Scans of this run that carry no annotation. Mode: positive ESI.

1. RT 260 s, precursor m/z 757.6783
  390.3347[100]
  360.3240[22]
  757.6790[16]

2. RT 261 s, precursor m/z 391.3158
  149.0228[100]
  167.0334[13]
  361.3257[9]
  279.1579[9]
  71.0869[3]
  113.1327[3]
  261.1468[3]
  57.0733[2]
  121.0278[1]

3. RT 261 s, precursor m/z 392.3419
  149.0222[100]
  150.0259[52]
  392.3375[15]
  167.0331[15]
  280.1616[9]
  168.0360[7]
  362.3288[7]
  279.1590[4]
  71.0871[4]
  113.1323[3]
  57.0734[2]
  262.1506[2]
  261.1451[2]
  114.1378[2]
  121.0288[1]
  72.0910[1]
  271.9382[1]

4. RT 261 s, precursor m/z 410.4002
  350.3389[100]
  350.2708[17]
  149.0202[10]
  150.0263[9]
  393.2926[9]
  410.4001[8]
  151.0258[6]
  321.3160[5]
  393.2752[5]
  393.3582[3]
  393.3199[3]
  169.0369[2]
  98.9796[2]
  333.3080[2]
  322.3125[2]
  88.1177[2]
  351.2902[2]
  132.1343[2]

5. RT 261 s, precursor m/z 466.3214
  436.3085[100]
  376.2860[65]
  466.3252[33]
  425.2730[28]
  425.2478[8]
  74.0998[8]
  374.2827[7]
  365.2506[5]
  225.1445[5]
  129.0980[5]
  174.1483[4]
  98.9702[3]
  88.1104[3]
  431.0889[1]
  182.0778[1]
  363.2183[1]
  361.2171[1]

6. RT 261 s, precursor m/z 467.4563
  437.3189[100]
  467.4546[65]
  377.2852[60]
  100.1138[45]
  355.2946[39]
  437.2957[27]
  377.2704[25]
  376.2868[25]
  449.4250[17]
  407.2661[16]
  130.1591[13]
  450.2766[11]
  377.3033[10]
  88.1111[7]
  59.0631[6]
  431.3878[5]
  212.1986[4]

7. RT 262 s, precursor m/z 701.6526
  390.3349[100]
  362.3260[89]
  360.3215[59]
  184.0737[49]
  364.3406[45]
  363.1484[22]
  361.3258[20]
  425.0864[20]
  363.0771[19]
  363.3350[19]
  370.0243[15]
  364.2856[15]
  361.3123[15]
  627.2648[15]
  603.5343[14]
  628.2592[12]
  361.3411[7]

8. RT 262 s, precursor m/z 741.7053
  668.3453[100]
  667.3499[45]
  724.4039[37]
  656.4770[10]
  431.2030[8]
  354.1861[7]
  724.5618[5]
  558.4562[3]
  457.2260[3]
  350.3477[2]

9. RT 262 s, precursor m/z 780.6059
  361.3262[100]
  360.3188[93]
  780.5973[80]
  442.3297[73]
  443.3324[67]
  762.5015[64]
  413.2676[43]
  443.2921[16]
  621.4873[15]
  763.4676[13]
  104.9936[12]
  389.2980[12]
  443.2646[10]
  442.4181[10]
  763.5085[8]
  762.5300[8]
  184.0667[8]
  184.0791[8]

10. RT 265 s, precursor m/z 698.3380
  360.3242[100]
  361.3276[96]
  625.2506[3]
  698.3436[1]
  423.0812[1]
  367.0154[1]

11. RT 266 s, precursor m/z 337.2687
  337.2723[100]
  321.3158[20]
  282.2860[14]
  279.0915[8]
  81.0760[8]
  320.1796[6]
  151.1161[5]
  59.0629[5]
  83.0867[4]
  320.3021[4]
  279.0987[4]
  109.1076[3]
  240.2289[3]
  235.1135[3]
  97.1002[3]
  67.0557[2]
  59.0781[2]
  69.0706[1]

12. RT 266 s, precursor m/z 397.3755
  338.3414[100]
  59.0640[17]
  321.3144[11]
  339.3461[7]
  303.3033[5]
  60.0659[2]
  97.1028[2]
  81.0715[1]
  135.1177[1]
  83.0866[1]

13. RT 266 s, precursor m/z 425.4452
  88.1141[100]
  425.4462[22]
  88.0770[11]
  165.0959[2]
  338.3342[2]
  392.2731[1]
  70.0707[1]

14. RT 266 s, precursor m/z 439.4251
  102.0928[100]
  439.4258[70]
  338.3413[42]
  60.0482[7]
  102.1287[6]
  321.3135[4]
  303.3070[3]
  376.2888[2]
  239.1482[1]

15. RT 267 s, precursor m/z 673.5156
  184.0739[100]
  336.3274[71]
  338.3439[34]
  656.6293[13]
  336.1286[10]
  335.1227[9]
  319.2878[8]
  303.3042[8]
  656.4364[8]
  639.6167[8]
  621.5955[8]
  301.2914[8]
  319.3069[7]
  655.5471[6]
  638.6158[6]
  165.1244[6]
  321.3057[6]
  656.4490[5]

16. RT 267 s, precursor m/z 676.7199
  339.3441[100]
  338.3401[97]
  322.3178[32]
  321.3144[22]
  303.3042[13]
  304.3083[12]
  135.1168[3]
  149.1324[3]
  240.2330[2]
  226.2168[2]
  254.2479[2]
  212.2011[2]
  268.2634[2]
  163.1479[2]
  282.2789[2]
  198.1856[2]
  184.1697[2]
  121.1013[2]

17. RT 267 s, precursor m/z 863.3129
  694.6460[100]
  525.9819[93]
  863.3140[91]
  357.3157[46]
  695.1501[8]
  526.4852[6]
  357.8193[2]
  356.1758[1]
  860.5530[1]
  643.3008[1]
  387.2755[1]

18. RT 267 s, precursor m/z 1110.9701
  773.6431[100]
  436.3089[62]
  1110.9766[57]
  376.2901[3]

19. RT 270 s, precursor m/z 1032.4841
  695.1507[100]
  863.8182[84]
  1032.4844[54]
  694.6486[51]
  526.4839[46]
  525.9824[46]
  863.3167[18]
  357.3162[12]
  357.8159[6]
  695.6547[4]
  864.3207[4]
  862.6306[1]
  657.2262[1]
  695.2329[1]
  695.4116[1]

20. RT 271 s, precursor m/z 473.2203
  417.1584[100]
  473.2210[45]
  361.0971[20]
  147.0210[19]
  305.0341[9]
  165.0314[9]
  229.0030[8]
  210.9924[6]
  147.1180[4]
  117.0107[3]
  361.1945[3]
  159.0211[3]
  387.1495[2]
  225.0678[2]
  215.0835[2]
  57.0739[2]
  129.0104[2]
  287.0240[1]

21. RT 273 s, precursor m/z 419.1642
  419.1631[100]
  149.0236[38]
  71.0883[9]
  275.1674[8]
  293.1767[8]
  127.1500[7]
  363.1039[6]
  85.1032[6]
  337.1867[5]
  57.0738[5]
  147.1186[4]
  167.0351[3]
  229.0037[2]
  307.0457[2]
  223.0498[2]
  224.0562[2]
  281.1143[2]
  230.0081[2]

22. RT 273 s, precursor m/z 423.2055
  423.2078[100]
  235.0517[14]
  147.1192[3]
  329.1656[3]
  367.1332[3]
  363.0135[2]
  141.0108[2]
  367.1492[2]
  273.1028[2]
  147.1090[1]
  296.1571[1]
  280.1354[1]
  121.1021[1]
  214.9870[1]
  131.0873[1]
  405.3866[1]
  97.0785[1]

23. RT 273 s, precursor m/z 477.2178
  417.1591[100]
  335.1778[56]
  361.0959[39]
  279.1147[30]
  271.2064[18]
  305.0342[17]
  223.0522[16]
  215.1428[11]
  477.2166[7]
  243.1742[4]
  213.1626[4]
  193.0403[3]
  159.0799[2]
  57.0729[2]
  205.0408[2]
  297.1270[2]
  147.1172[2]
  241.0608[1]

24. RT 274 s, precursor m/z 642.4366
  625.3202[100]
  625.4063[59]
  642.4351[54]
  505.3508[26]
  385.2950[16]
  513.1963[10]
  487.3412[10]
  119.0860[9]
  569.2582[9]
  501.4276[9]
  512.1909[7]
  239.2362[5]
  568.2582[4]
  456.1288[3]
  511.1943[2]
  457.1308[2]
  105.0710[2]
  624.3137[2]

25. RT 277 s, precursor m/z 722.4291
  621.3097[100]
  722.4187[69]
  102.1292[19]
  509.1854[7]
  565.2466[6]
  453.1227[2]
  335.1774[2]
  433.1548[1]
  279.1144[1]

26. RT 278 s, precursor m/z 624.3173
  624.3187[100]
  512.1919[16]
  568.2569[13]
  511.1892[10]
  567.2524[4]
  455.1263[3]
  456.1302[3]
  510.1897[2]
  337.1871[2]
  224.0544[2]
  336.1825[2]
  281.1226[2]
  280.1174[2]
  223.0512[1]
  338.1867[1]
  272.2092[1]
  279.1142[1]
  454.1224[1]

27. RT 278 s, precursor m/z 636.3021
  621.3026[100]
  521.4684[37]
  184.0734[23]
  495.4512[22]
  619.2881[19]
  509.1779[17]
  619.2653[12]
  219.1732[7]
  337.1502[5]

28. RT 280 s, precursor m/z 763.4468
  143.1542[100]
  763.4387[69]
  703.3005[37]
  746.5013[29]
  143.1181[26]
  311.2587[24]
  312.2610[23]
  338.2752[23]
  337.2734[21]
  728.5032[8]
  364.2892[7]
  721.3119[7]
  728.4771[5]
  574.4899[5]
  621.3210[4]
  313.2714[4]
  710.4882[4]
  722.2736[4]

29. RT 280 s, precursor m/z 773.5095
  219.1763[100]
  622.3057[57]
  153.1387[55]
  639.3323[46]
  191.1453[33]
  153.1034[27]
  566.2350[16]
  184.0719[16]
  621.3181[14]
  756.4783[12]
  643.3010[11]
  153.0658[10]
  638.3373[6]
  557.4752[5]

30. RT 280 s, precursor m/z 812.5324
  795.5176[100]
  337.2740[97]
  361.2751[81]
  596.4735[64]
  363.2900[32]
  335.2592[31]
  311.2600[31]
  777.5046[31]
  387.2910[28]
  621.3113[13]
  535.4772[13]
  192.1359[12]
  623.4936[9]
  595.4720[8]
  312.2610[4]
  643.2857[4]
  638.3373[4]
  623.3262[4]

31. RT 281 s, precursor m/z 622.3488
  510.1890[100]
  566.2508[82]
  509.1857[40]
  454.1271[29]
  336.1817[19]
  223.0526[18]
  453.1236[17]
  279.1155[16]
  565.2474[14]
  335.1780[14]
  280.1192[13]
  272.2100[13]
  271.2066[10]
  224.0563[9]
  434.1573[7]
  215.1435[5]
  433.1548[5]
  398.0640[5]

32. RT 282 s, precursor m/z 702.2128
  702.2115[100]
  371.1002[48]
  355.0693[44]
  445.1177[35]
  429.0879[34]
  644.2936[20]
  341.0180[19]
  643.2905[13]
  184.0735[12]
  281.0513[12]
  667.1748[12]
  223.0648[10]
  297.0831[7]
  266.9991[6]
  519.1342[3]
  315.0926[3]
  207.0319[2]
  685.1834[2]

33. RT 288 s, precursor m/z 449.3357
  59.0639[100]
  431.3865[8]
  139.0759[2]
  366.2381[2]
  127.0752[2]

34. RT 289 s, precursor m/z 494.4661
  494.4655[100]
  59.0641[19]
  477.2962[10]
  327.2663[10]
  449.3803[7]
  448.3813[4]
  453.3903[4]
  103.0892[3]
  283.2588[3]
  365.1942[3]
  102.1252[2]
  477.3299[2]
  201.1202[2]
  88.1109[2]
  104.1016[2]
  459.3902[2]
  104.0687[2]
  421.2592[1]

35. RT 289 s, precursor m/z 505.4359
  505.4368[100]
  59.0634[26]
  487.3782[16]
  427.3546[10]
  488.3346[2]
  231.1347[2]
  487.4540[1]
  447.3920[1]
  115.0917[1]
  217.1209[1]
  205.1223[1]
  445.3693[1]
  487.3325[1]
  447.3652[1]
  191.1008[1]
  425.9869[1]
  69.0455[1]

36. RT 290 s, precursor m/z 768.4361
  759.9286[100]
  274.0919[56]
  520.5045[56]
  292.1026[49]
  366.1386[46]
  657.2365[36]
  614.3828[27]
  204.0854[20]
  454.1524[17]
  682.5587[16]
  264.2697[15]
  605.3759[9]
  502.4990[9]
  168.0656[7]
  538.5164[7]
  138.0556[6]
  700.5748[6]
  750.9258[5]

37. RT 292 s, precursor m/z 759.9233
  759.9250[100]
  614.3854[74]
  274.0948[67]
  391.2861[59]
  657.2321[56]
  292.1039[55]
  204.0865[36]
  454.1552[34]
  520.5082[30]
  264.2683[26]
  366.1268[24]
  538.5226[23]
  574.5070[19]
  520.4972[18]
  520.5208[18]
  366.1455[18]
  391.2557[12]
  751.4505[11]

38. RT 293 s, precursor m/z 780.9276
  184.0750[100]
  780.9334[59]
  721.2835[48]
  550.3533[48]
  699.2626[45]
  520.5133[41]
  316.1019[38]
  538.5217[24]
  621.4274[19]
  59.0653[14]
  334.1100[14]
  222.0968[11]
  125.0039[9]
  650.4221[6]
  366.1362[5]
  219.1786[4]

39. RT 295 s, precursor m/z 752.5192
  752.5207[100]
  184.0733[17]
  132.1383[11]

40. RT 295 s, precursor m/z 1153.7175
  1153.7129[100]
  520.5081[41]
  1135.7109[38]
  682.5613[26]
  700.5731[21]
  844.6080[14]
  862.6207[8]
  538.5168[6]
  502.4996[6]
  264.2672[5]
  454.1494[4]
  292.0980[4]
  538.5317[3]
  490.5048[3]
  274.0910[2]
  1092.3846[1]
  502.4776[1]
  1117.7174[1]

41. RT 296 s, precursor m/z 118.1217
  118.1234[100]
  86.0979[93]
  58.0688[22]
  72.0829[16]
  101.1193[10]
  74.0627[7]
  100.1120[6]
  59.0572[4]
  59.0795[2]
  76.0778[2]
  59.0740[1]

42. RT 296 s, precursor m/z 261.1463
  98.9764[100]
  140.0005[49]
  99.9781[33]
  160.0307[33]
  158.9945[32]
  201.0221[28]
  244.1097[24]
  141.0060[23]
  160.0034[21]
  201.0624[20]
  159.0323[18]
  142.0418[10]
  244.1660[10]
  123.0835[9]
  243.2109[6]
  226.1076[6]
  99.0162[6]
  203.0290[6]

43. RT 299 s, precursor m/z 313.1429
  149.0224[100]
  91.0558[77]
  313.1407[57]
  205.0833[43]
  296.2316[16]
  59.0620[8]
  212.1279[7]
  121.0312[6]
  170.0718[5]
  65.0457[4]
  239.0733[4]
  88.1141[3]
  296.1677[3]
  269.0347[3]
  254.1549[3]
  81.0707[2]
  296.2035[2]
  295.2272[2]

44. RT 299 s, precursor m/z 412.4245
  59.0640[100]
  395.3860[79]
  325.2842[57]
  88.1119[51]
  324.3306[23]
  395.3089[21]
  395.3594[21]
  395.4145[21]
  377.3148[20]
  354.2451[15]
  74.0943[13]
  100.1066[13]
  133.1033[12]
  395.2809[10]
  151.1495[10]
  377.3765[5]
  367.3785[5]
  283.2631[4]

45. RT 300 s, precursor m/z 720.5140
  720.5179[100]
  662.5114[17]
  184.0727[12]
  468.3099[7]
  496.3383[2]
  605.5377[2]
  100.1113[1]
  605.5640[1]
  450.2934[1]
  313.1388[1]
  621.3220[1]
  662.4579[1]

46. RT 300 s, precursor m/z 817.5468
  817.5468[100]
  688.3954[54]
  744.4579[22]
  632.3308[20]
  219.1741[17]
  800.5221[13]
  576.2677[10]
  470.2272[8]
  526.2919[7]
  163.1110[5]
  364.1871[3]
  179.1074[3]
  582.3542[2]
  505.2368[1]
  670.3768[1]
  364.2934[1]
  338.2767[1]
  782.5297[1]

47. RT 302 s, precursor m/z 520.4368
  520.4361[100]
  88.1135[81]
  503.3110[18]
  74.1006[10]
  264.2706[9]
  377.0864[7]
  447.3755[5]
  503.2393[5]
  433.1509[4]
  391.2073[4]
  88.0779[4]
  102.1241[4]
  503.3542[3]
  485.3766[3]
  133.0905[2]
  503.2251[2]
  503.4033[2]
  391.1896[2]

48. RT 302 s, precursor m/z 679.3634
  679.3607[100]
  184.0726[36]
  185.0759[7]
  59.0636[6]
  677.3394[1]
  124.9996[1]

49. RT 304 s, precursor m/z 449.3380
  449.3351[100]
  59.0637[59]
  431.3938[4]
  170.0872[2]
  431.3689[1]
  297.2690[1]
  385.3928[1]
  139.0730[1]
  140.0794[1]
  169.0903[1]
  403.3942[1]

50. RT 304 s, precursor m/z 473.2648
  473.2622[100]
  59.0627[16]
  413.2650[13]
  417.1544[13]
  456.3320[7]
  353.2069[3]
  165.0930[3]
  147.0256[2]
  88.1157[1]
  159.0177[1]

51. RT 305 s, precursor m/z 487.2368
  417.1588[100]
  487.2383[48]
  427.3490[11]
  147.0195[8]
  361.0923[7]
  165.0317[5]
  210.9909[3]
  217.1257[3]
  229.0002[3]
  147.1111[3]
  305.0349[3]
  88.1140[2]
  231.1417[2]
  343.0724[2]
  203.1395[1]
  165.0927[1]
  117.0065[1]
  361.1180[1]

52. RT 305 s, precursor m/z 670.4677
  653.4670[100]
  670.4666[55]
  519.3666[27]
  119.0842[13]
  385.2976[13]
  501.3530[12]
  135.0800[6]
  239.2421[5]
  254.2436[3]
  653.3876[3]
  635.4166[3]
  529.4540[3]
  635.4859[2]
  501.3687[2]
  519.3378[1]
  367.2741[1]

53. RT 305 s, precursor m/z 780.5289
  780.5399[100]
  679.5092[18]
  682.5577[18]
  184.0715[15]
  678.5033[11]
  700.4891[7]
  722.5353[7]
  520.5104[3]
  622.4096[3]
  639.5023[3]
  736.4591[3]
  185.0747[3]
  700.5594[3]
  451.2981[2]
  758.4927[2]
  264.2635[2]
  763.4737[2]
  550.3514[2]

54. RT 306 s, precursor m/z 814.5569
  598.4896[100]
  814.5502[96]
  797.5253[84]
  337.2729[76]
  363.2892[74]
  339.2869[34]
  779.5195[27]
  361.2741[26]
  597.4911[12]
  311.2590[9]
  625.5162[7]
  761.4995[7]
  389.3027[5]
  682.5591[5]
  780.5303[5]
  335.2553[4]
  700.5638[3]
  365.3095[3]

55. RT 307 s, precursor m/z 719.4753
  719.4686[100]
  702.4451[89]
  219.1725[88]
  184.0711[29]
  496.2849[15]
  520.5169[6]
  660.3833[6]
  646.3811[5]
  701.4860[5]
  604.5394[4]
  700.4908[4]
  679.5086[2]
  278.1215[2]
  660.4043[2]
  185.0730[2]
  701.5402[2]
  203.1421[1]
  450.2913[1]

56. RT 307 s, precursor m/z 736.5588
  678.5054[100]
  736.5592[21]
  184.0729[16]

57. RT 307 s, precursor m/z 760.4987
  702.5077[100]
  700.4877[39]
  184.0724[20]
  641.4112[4]
  517.4240[2]
  450.3037[2]
  619.4775[2]

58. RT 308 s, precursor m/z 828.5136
  577.5193[100]
  828.5208[41]
  811.4900[15]
  551.4951[6]
  550.4924[3]
  549.4871[2]
  184.0726[2]

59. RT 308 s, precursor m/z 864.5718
  864.5759[100]
  648.5028[76]
  847.5423[47]
  363.2925[36]
  387.2881[35]
  847.4729[29]
  587.5018[26]
  678.5024[16]
  389.3012[15]
  700.4971[15]
  361.2702[13]
  647.5024[12]
  806.5709[9]
  829.5357[8]
  353.0356[6]
  847.5080[5]
  391.3172[5]
  806.5345[4]

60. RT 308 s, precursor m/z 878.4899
  601.5116[100]
  878.4797[27]
  861.5267[26]
  600.5189[20]
  600.4932[18]
  860.6108[17]
  820.5433[17]
  599.5121[17]
  599.4869[16]
  700.4960[15]
  678.5076[13]
  862.6047[12]
  184.0732[10]
  700.4807[9]
  869.9667[8]
  861.5696[7]
  313.2733[6]
  554.5193[6]

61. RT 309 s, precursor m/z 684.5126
  684.5151[100]
  495.4429[12]
  643.2991[11]
  625.4396[6]
  501.4506[5]
  543.4415[2]
  456.3065[1]
  450.2892[1]
  397.2207[1]
  450.3040[1]

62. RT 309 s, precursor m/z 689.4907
  678.5066[100]
  184.0718[32]
  641.4148[12]
  517.4215[8]
  671.5217[7]
  495.4413[5]
  185.0789[4]
  509.4849[3]
  491.4675[2]
  479.4704[2]
  509.4665[2]
  678.5657[2]
  508.4742[2]
  146.9792[2]
  633.3271[2]
  672.4678[1]
  450.2832[1]

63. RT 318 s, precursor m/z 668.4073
  651.3779[100]
  595.3174[37]
  668.4034[26]
  539.2543[9]
  159.0803[7]
  253.1214[7]
  623.3510[7]
  215.1417[5]
  231.0745[5]
  309.1876[3]
  175.0153[2]
  271.2082[2]
  622.3463[2]
  483.1703[1]
  251.1057[1]
  307.1736[1]
  287.1327[1]

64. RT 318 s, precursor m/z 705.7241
  184.0723[100]
  366.3729[77]
  340.3574[65]
  185.0757[33]
  349.3458[8]
  703.2670[4]
  124.9994[3]
  331.3352[3]
  86.0971[2]

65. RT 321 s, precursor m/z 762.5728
  704.5214[100]
  762.5736[27]
  184.0732[15]
  621.5454[1]
  577.5162[1]

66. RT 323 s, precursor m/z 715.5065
  715.5052[100]
  704.5192[44]
  184.0726[12]
  656.4367[8]
  543.4379[4]
  667.4311[3]
  532.4401[3]
  697.5280[2]
  146.9811[2]
  535.4922[1]
  574.4716[1]
  185.0734[1]
  668.4277[1]
  655.4526[1]
  521.4517[1]
  697.5449[1]
  697.5675[1]

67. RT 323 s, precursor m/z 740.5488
  313.2733[100]
  723.5033[34]
  524.4728[22]
  551.4940[19]
  704.5228[12]
  726.5153[11]
  726.4872[10]
  593.4675[9]
  184.0720[8]
  88.1148[8]
  599.4943[8]
  705.5040[7]
  728.5069[6]
  549.4846[6]
  693.4396[4]
  730.5161[3]
  285.2411[3]
  695.4446[3]

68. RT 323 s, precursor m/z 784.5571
  599.5010[100]
  429.3741[11]
  184.0733[9]
  726.5160[9]
  313.2693[7]
  766.5415[4]
  132.1396[4]
  601.4897[2]
  726.4780[2]
  724.5485[2]
  643.5267[2]
  510.3670[1]
  374.2558[1]
  361.2757[1]
  597.6077[1]
  750.5243[1]
  185.0766[1]
  625.5298[1]

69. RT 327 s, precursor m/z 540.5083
  540.5085[100]
  59.0635[18]
  264.2668[3]
  327.2014[3]
  523.3726[2]
  523.4051[2]
  505.3551[1]
  464.4326[1]
  241.2178[1]
  505.4643[1]
  177.1132[1]
  487.3552[1]
  457.2956[1]
  132.1397[1]
  522.5065[1]
  482.4391[1]
  88.1165[1]
  464.4508[1]

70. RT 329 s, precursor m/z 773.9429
  274.0904[100]
  548.5401[71]
  657.2252[47]
  366.1381[34]
  184.0713[34]
  628.3969[29]
  292.0905[26]
  715.5580[26]
  264.2653[23]
  714.5093[22]
  710.5776[21]
  454.1402[20]
  756.5610[19]
  186.0823[16]
  557.4807[15]
  292.1082[15]
  168.0698[15]
  138.0548[13]

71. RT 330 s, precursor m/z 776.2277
  776.2318[100]
  717.4484[53]
  593.4548[50]
  371.1015[33]
  355.0703[31]
  718.5387[28]
  445.1213[20]
  429.0901[17]
  503.1097[16]
  741.1944[13]
  281.0526[13]
  730.5427[12]
  184.0712[10]
  341.0184[9]
  754.5359[5]
  519.1412[5]
  571.4755[5]
  297.0833[5]

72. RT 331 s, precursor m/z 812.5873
  754.5370[100]
  812.5844[46]
  184.0730[11]
  627.5251[5]
  535.5088[2]
  626.5208[1]
  752.5092[1]
  795.5370[1]
  671.5029[1]

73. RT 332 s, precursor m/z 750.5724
  184.0731[100]
  692.5214[92]
  339.2872[3]
  314.2774[3]
  340.2902[3]

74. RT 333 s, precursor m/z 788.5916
  730.5373[100]
  788.5909[28]
  184.0726[13]
  603.5232[1]

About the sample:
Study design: Glioblastoma stem-like cells (GSC 8-11) were transduced with lentiviral shRNA against ACADM (two hairpins) or a scrambled control to see how lipid levels change when ACADM is knocked down. Each sample was split into four replicates for lipidomics.
Run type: pooled QC
Study: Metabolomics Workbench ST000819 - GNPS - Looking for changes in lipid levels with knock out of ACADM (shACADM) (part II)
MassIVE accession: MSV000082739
